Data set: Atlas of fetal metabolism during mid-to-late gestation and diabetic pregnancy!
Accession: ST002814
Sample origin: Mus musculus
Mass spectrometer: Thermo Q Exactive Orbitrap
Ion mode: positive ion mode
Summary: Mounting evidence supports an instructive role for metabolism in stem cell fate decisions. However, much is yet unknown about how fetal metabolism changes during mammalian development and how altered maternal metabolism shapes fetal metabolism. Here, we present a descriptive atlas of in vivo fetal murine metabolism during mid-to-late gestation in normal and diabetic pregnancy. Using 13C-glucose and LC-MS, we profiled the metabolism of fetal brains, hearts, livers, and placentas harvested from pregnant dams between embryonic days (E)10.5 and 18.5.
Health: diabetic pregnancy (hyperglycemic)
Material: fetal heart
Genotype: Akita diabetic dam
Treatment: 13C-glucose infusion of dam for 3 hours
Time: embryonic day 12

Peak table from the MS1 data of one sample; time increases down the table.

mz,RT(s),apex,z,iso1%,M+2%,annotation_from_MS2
258.0004,438,3.5e5,-,-,-,
389.1795,438,3.2e5,-,-,-,
132.0769,441,1.9e8,1,5,-,Creatine; C4H9N3O2 [M+H]+
93.0656,441,4.3e6,-,-,-,
309.1293,441,5.7e5,1,30,23,C11H21N2O8+
263.1463,441,3.9e5,-,-,-,
90.0556,443,1.8e7,1,9,6,
215.0698,443,2.8e6,1,10,5,
133.0742,443,2.0e6,1,4,-,
132.0596,443,1.7e6,-,-,-,
132.0723,443,1.2e6,-,-,-,
132.0811,443,1.0e6,-,-,-,
132.0369,443,9.9e5,-,-,-,
218.0799,443,5.9e5,-,-,-,
465.0993,443,5.0e5,1,20,-,
132.0867,443,4.7e5,-,-,-,
590.1139,443,3.7e5,1,22,-,
132.0967,443,3.6e5,-,-,-,
132.0850,443,3.5e5,-,-,-,
130.0502,447,8.3e6,-,-,-,
148.0799,447,7.8e6,-,-,-,
150.0865,447,8.5e5,1,16,-,
126.0223,450,3.7e7,1,0,4,
251.0368,450,5.3e6,1,4,8,C4H15N2O6S2+
143.0487,450,3.3e6,1,2,4,
108.0119,450,1.4e6,1,2,5,
127.0256,450,7.3e5,-,-,-,
376.0513,450,7.2e5,1,6,14,
132.0921,450,5.5e5,-,-,-,
147.0697,450,5.4e5,-,-,-,
501.0665,450,3.2e5,-,-,-,
126.0376,453,3.3e5,-,-,-,
147.0815,453,3.2e5,-,-,-,
147.0765,456,9.5e7,1,12,9,Glutamine; C5H10N2O3 [M+H]+
130.0502,456,1.1e7,1,14,11,
110.0275,456,5.4e6,1,2,5,
235.0418,456,9.1e5,-,-,-,
664.1169,459,3.0e6,1,27,8,
348.0705,459,2.8e6,1,11,3,
150.0866,459,1.8e6,1,17,5,
